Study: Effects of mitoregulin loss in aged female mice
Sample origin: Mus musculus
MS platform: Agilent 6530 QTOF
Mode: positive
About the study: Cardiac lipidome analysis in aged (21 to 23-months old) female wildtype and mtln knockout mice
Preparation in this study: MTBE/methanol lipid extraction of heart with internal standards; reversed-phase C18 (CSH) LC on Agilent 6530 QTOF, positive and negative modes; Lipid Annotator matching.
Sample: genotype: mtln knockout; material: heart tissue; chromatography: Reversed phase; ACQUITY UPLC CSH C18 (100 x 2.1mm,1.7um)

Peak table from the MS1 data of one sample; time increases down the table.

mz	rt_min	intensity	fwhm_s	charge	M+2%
986.548	8.70	2.9e3	9	1	44
1345.966	8.70	2.0e3	11	1	44
634.541	8.71	7.5e3	6	1	15
878.587	8.71	6.1e3	14	-	-
828.572	8.71	4.6e3	11	-	-
818.590	8.71	4.4e3	5	1	-
809.117	8.71	3.2e3	9	-	-
868.564	8.71	2.4e3	13	1	53
1604.222	8.71	1.9e3	8	-	-
895.577	8.72	4.1e3	14	1	25
842.576	8.72	2.9e3	6	1	-
639.495	8.73	3.0e3	6	1	-
860.614	8.74	4.0e3	9	-	-
960.496	8.74	2.7e3	14	1	-
829.565	8.74	2.3e3	21	-	-
1453.120	8.74	2.2e3	6	1	56
660.556	8.76	1.6e4	6	1	13
856.586	8.76	5.1e3	30	1	-
824.109	8.76	2.3e3	7	1	-
1204.779	8.76	2.1e3	8	-	-
852.594	8.77	3.7e3	7	1	-
804.586	8.77	2.7e3	9	1	-
904.605	8.77	2.2e3	10	1	-
665.510	8.78	1.4e4	6	1	11
720.556	8.79	1.0e4	7	1	-
731.581	8.79	3.9e3	14	1	-
854.662	8.80	5.8e3	9	1	-
701.412	8.80	2.2e3	23	1	-
1231.048	8.80	2.2e3	6	1	-
686.572	8.82	8.3e3	7	1	17
653.657	8.82	8.0e3	6	1	13
1257.068	8.82	1.8e3	5	1	56
588.534	8.83	2.8e4	6	1	8
566.551	8.83	2.5e4	6	1	8
691.531	8.83	1.1e4	7	1	13
707.503	8.83	4.4e3	7	1	-
667.670	8.83	4.4e3	6	1	-
548.540	8.83	4.3e3	7	1	-
1154.074	8.83	3.9e3	5	1	37
604.507	8.83	3.7e3	7	1	-
801.573	8.83	2.1e3	6	-	-
808.593	8.84	9.3e3	11	1	-
685.436	8.84	5.3e3	23	1	23
776.601	8.84	4.5e3	6	1	-
705.570	8.84	2.3e3	7	1	-
840.645	8.85	1.2e4	16	1	18
224.128	8.85	8.1e3	215	-	-
846.634	8.85	6.9e3	8	1	-
783.613	8.85	3.1e3	5	-	-
872.645	8.85	3.1e3	9	1	30
1179.796	8.85	1.9e3	7	1	45
778.605	8.86	1.7e4	5	-	-
761.647	8.86	1.2e4	8	-	-
1181.040	8.86	6.1e3	5	1	37
631.471	8.89	1.9e4	6	1	16
1209.012	8.89	5.7e3	4	1	13
756.629	8.89	4.3e3	6	1	-
717.564	8.90	1.3e4	6	1	-
768.556	8.90	7.4e3	9	1	16
712.608	8.90	3.1e3	8	1	-
733.544	8.90	1.8e3	9	-	-
1207.065	8.92	5.7e3	5	-	-
391.285	8.92	3.0e3	125	-	-
818.600	8.93	2.1e3	6	-	-
592.567	8.95	2.2e4	6	1	10
614.550	8.95	2.0e4	7	-	-
679.672	8.95	6.8e3	6	1	19
693.686	8.95	4.5e3	7	1	-
574.554	8.95	4.1e3	6	1	-
1206.105	8.95	1.9e3	5	-	-
512.872	8.96	2.2e4	6	2	-
1024.733	8.96	2.0e4	6	1	55
1233.070	8.96	1.1e4	6	1	-
222.112	8.96	3.6e3	124	-	-
630.524	8.96	2.8e3	9	-	-
896.647	8.96	2.4e3	9	1	-
657.486	8.97	2.7e4	8	1	20
831.693	8.97	1.3e4	7	1	-
1260.034	8.97	9.7e3	6	1	41
813.677	8.97	5.2e3	6	-	-
793.586	8.97	3.3e3	15	-	-
853.670	8.97	3.3e3	4	-	-
706.637	8.97	2.4e3	6	-	-
874.669	8.98	1.3e4	7	1	28
833.614	8.98	5.7e3	10	-	-
777.621	8.98	5.0e3	6	-	-
812.619	8.98	4.5e3	14	-	-
256.176	8.98	3.4e3	49	-	-
863.627	8.98	3.3e3	9	-	-
666.795	8.98	3.0e3	6	3	-
1414.155	8.98	2.9e3	5	1	47
866.649	8.98	2.4e3	7	-	-
848.652	8.99	1.4e4	7	1	-
776.628	8.99	1.0e4	9	-	-
772.598	8.99	6.9e3	8	-	-
805.673	8.99	5.1e3	4	-	-
828.644	8.99	4.6e3	9	1	-
850.637	8.99	3.5e3	11	-	-
667.129	8.99	3.2e3	5	-	-
870.635	8.99	3.0e3	8	1	-
844.641	8.99	2.8e3	8	1	-
660.551	9.01	4.2e3	6	-	-
666.519	9.01	3.0e3	5	-	-
543.725	9.02	2.0e3	8	3	-
825.642	9.03	3.0e3	6	-	-
815.083	9.04	2.9e3	11	1	-
100.112	9.04	1.8e3	109	-	-
691.537	9.05	2.5e3	8	-	-
824.627	9.06	5.5e3	13	-	-
761.598	9.08	2.6e3	10	-	-
502.320	9.08	2.2e3	33	-	-
825.653	9.09	4.0e3	6	-	-
807.582	9.10	1.3e4	19	-	-
830.605	9.10	1.2e4	6	1	-
891.692	9.10	2.8e3	6	1	-
783.583	9.10	2.5e3	14	-	-
829.565	9.10	2.4e3	7	-	-
842.553	9.10	2.1e3	6	-	-
826.574	9.11	2.4e4	6	1	25
605.584	9.11	1.9e4	6	1	10
821.650	9.11	1.7e4	7	1	22
780.593	9.11	1.3e4	7	1	-
770.603	9.11	4.6e3	9	1	-
905.709	9.11	2.2e3	7	-	-
852.598	9.11	2.2e3	6	-	-
610.542	9.12	2.8e4	7	1	10
626.514	9.12	1.1e4	8	1	18
591.396	9.12	7.6e3	6	1	12
1198.088	9.12	6.5e3	6	1	32
1130.125	9.12	3.7e3	5	1	29
1175.096	9.12	3.2e3	6	1	38
638.655	9.14	1.3e4	6	1	13
1152.106	9.14	5.6e3	6	1	36
664.671	9.14	4.7e3	7	1	-
866.660	9.14	3.6e3	9	1	-
121.051	9.14	2.1e3	124	-	-
680.698	9.14	1.8e3	4	1	-
609.535	9.14	1.8e3	8	-	-
603.523	9.15	5.6e3	8	-	-
624.636	9.15	2.3e3	7	1	-
590.552	9.15	2.3e3	6	1	-
718.574	9.15	2.2e3	9	-	-
604.536	9.15	2.2e3	5	-	-
662.572	9.16	3.6e3	9	1	-
679.432	9.17	1.1e4	6	-	-
667.528	9.17	5.6e3	4	1	-
683.499	9.18	2.6e3	9	1	-
815.598	9.18	2.0e3	6	1	-
261.131	9.22	4.9e3	12	-	-
211.193	9.22	2.5e3	10	-	-
649.516	9.22	1.8e3	6	1	-
654.461	9.24	1.3e4	6	2	-
436.642	9.24	2.6e3	6	3	-
225.208	9.25	5.1e3	10	1	35
303.129	9.25	4.5e3	9	1	-
1307.909	9.25	3.7e3	6	1	62
602.548	9.27	6.9e3	6	-	-
317.144	9.27	6.7e3	9	1	-
217.104	9.27	4.5e3	34	-	-
704.560	9.27	3.7e3	8	1	-
305.157	9.27	1.8e3	14	-	-
331.160	9.28	4.2e3	9	1	-
239.223	9.28	3.8e3	10	-	-
580.566	9.28	3.6e3	6	1	-
762.587	9.28	2.1e3	5	-	-
124.087	9.28	1.8e3	123	-	-
634.574	9.29	3.2e3	6	1	-
707.501	9.30	2.0e4	4	1	22
591.397	9.30	1.1e4	6	1	13
686.572	9.31	2.5e4	6	1	13
850.666	9.31	4.3e3	11	-	-
824.650	9.33	5.3e3	12	-	-
916.678	9.33	4.6e3	9	1	24
1504.205	9.34	3.4e3	4	1	58
783.586	9.34	2.3e3	15	-	-
920.642	9.34	2.0e3	14	-	-
985.562	9.34	2.0e3	5	-	-
1177.781	9.34	1.9e3	5	1	42
851.644	9.35	1.1e4	9	1	23
730.575	9.35	8.0e3	8	1	-
890.663	9.35	7.6e3	7	1	-
903.652	9.35	4.8e3	9	1	25
1478.186	9.35	2.2e3	4	1	62
761.591	9.36	2.7e3	23	-	-
780.592	9.37	2.1e4	7	1	-
1648.330	9.37	2.9e3	6	1	66
822.658	9.38	7.7e3	10	2	-
827.661	9.38	4.8e3	5	-	-
1626.350	9.38	4.5e3	4	1	60
606.583	9.38	3.1e3	6	1	-
1228.993	9.38	3.0e3	6	2	-
762.604	9.38	2.6e3	18	-	-
800.656	9.40	1.3e4	9	1	-
1600.340	9.40	1.2e4	5	1	55
819.686	9.40	8.9e3	11	1	-
826.644	9.40	8.6e3	10	-	-
1622.322	9.40	7.3e3	6	1	66
1215.990	9.40	3.7e3	6	2	-
475.414	9.40	2.0e3	7	1	-
531.478	9.40	2.0e3	6	-	-
1574.326	9.41	9.8e3	5	1	52
792.633	9.41	8.8e3	6	-	-
830.579	9.41	2.3e3	9	1	-
1596.305	9.42	6.7e3	6	1	70
1604.314	9.42	2.8e3	6	1	74
1202.985	9.42	2.7e3	6	2	-
793.672	9.43	8.9e3	9	1	17
824.645	9.43	3.1e3	6	-	-
825.628	9.44	1.4e4	10	-	-
810.154	9.44	8.2e3	6	-	-
812.633	9.44	7.3e3	11	-	-
877.641	9.44	7.2e3	10	1	26
907.626	9.44	2.5e3	11	1	-
802.165	9.44	2.2e3	8	-	-
758.223	9.46	3.5e3	6	1	68
732.587	9.46	3.1e3	12	1	-
894.630	9.46	2.7e3	12	1	-
824.158	9.46	2.5e3	10	-	-
959.553	9.46	2.0e3	10	1	-
838.634	9.47	1.2e4	8	1	-
861.659	9.47	2.1e3	11	1	-
842.665	9.48	6.6e3	10	1	28
1076.674	9.48	3.9e3	6	1	34
1378.156	9.48	2.9e3	4	1	39
1147.751	9.48	1.9e3	4	1	-
854.613	9.48	1.9e3	7	-	-
782.595	9.49	6.3e3	7	1	-
531.038	9.49	2.3e3	6	3	-
796.051	9.50	5.1e3	6	2	-
856.588	9.50	3.8e3	6	1	-
586.541	9.50	3.5e3	6	1	17
607.470	9.50	2.4e3	5	1	-
1160.002	9.50	1.9e3	4	1	-
1404.172	9.50	1.8e3	5	1	50
591.496	9.51	7.9e3	5	1	12
892.676	9.51	2.4e3	10	-	-
778.579	9.51	2.3e3	11	-	-
756.591	9.53	7.1e3	7	1	-
1147.621	9.53	3.8e3	6	-	-
1186.018	9.53	3.8e3	4	1	-
1148.606	9.53	2.7e3	6	1	29
508.510	9.53	2.1e3	6	1	-
1226.739	9.54	1.8e4	7	1	63
633.486	9.54	7.2e3	6	1	22
415.211	9.54	5.1e3	9	1	-
1198.709	9.54	4.0e3	7	1	68
617.512	9.55	2.6e4	7	1	8
1212.034	9.55	4.4e3	6	1	48
432.248	9.55	1.8e3	50	-	-
612.557	9.56	2.0e4	6	1	10
866.658	9.56	2.3e3	9	-	-
1262.050	9.57	8.2e3	6	1	38
385.297	9.59	1.4e4	6	2	-
1312.065	9.59	6.9e3	6	1	45
386.298	9.59	6.6e3	6	2	-
690.600	9.59	3.8e3	6	1	-
732.645	9.59	3.7e3	6	-	-
744.647	9.59	2.9e3	6	1	-
773.602	9.59	2.4e3	6	-	-
709.521	9.60	3.9e3	8	-	-
792.564	9.60	2.8e3	31	-	-
704.591	9.60	2.1e3	7	1	-
746.658	9.60	2.0e3	6	-	-
733.637	9.60	1.9e3	4	-	-
693.547	9.61	1.2e4	7	1	13
688.590	9.61	8.6e3	6	1	-
1288.070	9.62	3.6e3	6	1	42
1238.052	9.62	2.3e3	4	-	-
710.526	9.63	1.8e3	8	1	29
748.590	9.65	2.5e3	9	1	-
719.577	9.65	2.2e3	8	-	-
759.609	9.65	1.9e3	18	-	-
758.592	9.66	3.1e3	10	-	-
1265.069	9.66	2.4e3	6	1	-
868.679	9.67	3.2e3	11	1	-
1261.103	9.67	2.8e3	5	1	60
774.603	9.68	5.1e3	8	1	21
816.693	9.69	6.8e3	6	-	-
832.660	9.69	5.1e3	7	1	-
810.649	9.69	3.6e3	4	-	-
837.667	9.69	2.0e3	6	1	-
1212.134	9.69	1.8e3	4	-	-
632.538	9.70	5.6e3	6	1	-
1210.138	9.70	4.1e3	4	-	-
681.687	9.72	1.4e4	7	1	13
695.702	9.72	9.4e3	7	1	14
576.572	9.72	6.7e3	6	1	21
1237.102	9.72	5.9e3	7	1	39
600.588	9.72	3.1e3	6	1	-
807.631	9.73	6.8e3	4	-	-
784.664	9.73	6.5e3	6	1	-
397.201	9.73	3.5e3	6	1	-
667.670	9.73	2.6e3	6	1	-
808.616	9.73	2.5e3	5	-	-
263.128	9.73	2.3e3	6	-	-
791.677	9.73	2.1e3	4	-	-
937.642	9.73	1.9e3	6	2	-
853.481	9.74	9.2e3	6	1	20
625.430	9.74	2.1e3	6	3	-
653.654	9.74	1.9e3	10	1	-
638.573	9.76	2.7e4	12	1	11
659.502	9.76	1.3e4	11	1	17
665.591	9.76	2.2e3	5	1	-
733.474	9.78	5.3e3	11	-	-
502.321	9.78	2.2e3	25	1	-
478.389	9.79	2.3e3	31	-	-
668.596	9.80	2.2e4	6	1	-
646.614	9.80	1.8e4	6	1	12
733.719	9.80	9.3e3	6	1	16
827.699	9.80	6.4e3	9	1	-
529.461	9.80	5.8e3	6	1	11
747.733	9.80	5.5e3	6	1	15
684.568	9.80	3.9e3	6	-	-
902.699	9.80	2.7e3	9	1	-
628.600	9.80	2.3e3	6	1	36
721.718	9.81	8.7e3	6	1	19
526.887	9.82	1.5e4	6	2	-
707.702	9.82	1.4e4	6	1	13
1052.762	9.82	1.2e4	6	1	55
602.585	9.82	5.2e3	6	1	-
1288.181	9.82	3.9e3	5	-	-
833.703	9.82	3.2e3	6	-	-
808.592	9.82	2.6e3	16	-	-
830.656	9.82	2.6e3	6	1	-
1262.168	9.83	4.7e3	6	-	-
626.606	9.83	2.0e3	9	1	-
811.627	9.83	1.9e3	6	-	-
732.470	9.85	8.9e3	11	-	-
658.554	9.85	6.6e3	8	-	-
891.653	9.85	3.7e3	7	1	24
839.644	9.85	3.1e3	6	1	31
876.684	9.85	2.0e3	8	1	32
734.475	9.85	1.9e3	11	-	-
746.608	9.86	7.6e3	7	1	19
767.538	9.87	4.8e3	6	1	-
151.096	9.91	4.7e3	286	-	-
685.513	9.94	4.3e3	6	-	-
669.545	9.95	9.2e3	4	1	14
664.588	9.95	5.4e3	7	1	-
686.505	9.95	2.2e3	4	-	-
776.653	9.96	6.3e3	9	1	20
131.162	10.00	5.3e3	124	-	-
631.556	10.00	3.7e3	6	1	-
666.684	10.01	3.5e3	7	1	-
638.654	10.01	2.3e3	7	1	-
445.985	10.02	2.3e3	6	3	-
668.477	10.04	9.0e3	6	2	-
669.489	10.04	6.3e3	4	-	-
669.978	10.04	3.6e3	6	-	-
217.105	10.06	6.1e3	51	-	-
305.157	10.06	2.4e3	33	-	-
227.206	10.07	2.6e3	46	-	-
211.193	10.08	3.1e3	32	-	-
187.060	10.08	1.8e3	55	-	-
239.224	10.10	5.4e3	23	1	-
261.131	10.11	7.1e3	48	1	-
331.161	10.11	6.4e3	18	-	-
225.209	10.12	6.9e3	24	1	-
630.582	10.13	1.3e4	6	1	11
608.599	10.13	7.4e3	6	1	12
303.129	10.13	6.6e3	19	-	-
685.438	10.13	2.6e3	33	-	-
317.145	10.14	1.1e4	19	-	-
104.134	10.14	5.5e3	124	-	-
820.668	10.14	3.2e3	8	-	-
758.593	10.14	2.1e3	18	-	-
709.719	10.14	1.9e3	6	1	-
242.284	10.15	2.4e3	128	1	-
918.691	10.15	2.3e3	9	1	31
241.221	10.15	2.1e3	21	-	-
388.255	10.15	1.8e3	104	-	-
662.606	10.17	2.3e3	9	1	-
413.267	10.17	2.0e3	32	-	-
832.240	10.19	2.4e3	6	-	-
695.558	10.19	2.2e3	6	1	-
833.241	10.19	2.0e3	6	1	44
619.430	10.19	2.0e3	7	1	-
685.534	10.20	3.0e3	6	1	-
680.576	10.21	3.2e3	6	1	-
811.067	10.21	3.1e3	6	1	-
810.065	10.23	3.5e3	6	-	-
540.713	10.23	2.6e3	6	3	-
810.588	10.24	4.8e3	9	1	17
656.596	10.25	1.6e4	7	1	12
818.694	10.25	9.6e3	8	-	-
634.614	10.25	9.3e3	7	1	15
905.671	10.25	5.2e3	7	1	22
853.659	10.25	4.7e3	6	1	-
821.706	10.25	4.2e3	7	1	-
721.719	10.25	4.0e3	7	1	18
838.188	10.25	3.6e3	5	-	-
819.678	10.25	3.4e3	6	-	-
735.734	10.25	2.9e3	6	1	20
987.577	10.25	2.5e3	9	1	-
672.570	10.26	3.1e3	7	1	27
840.679	10.26	2.3e3	7	-	-
922.660	10.26	2.1e3	7	1	30
540.382	10.26	2.1e3	5	1	-
706.601	10.27	2.0e3	6	1	-
711.552	10.27	2.0e3	6	1	-
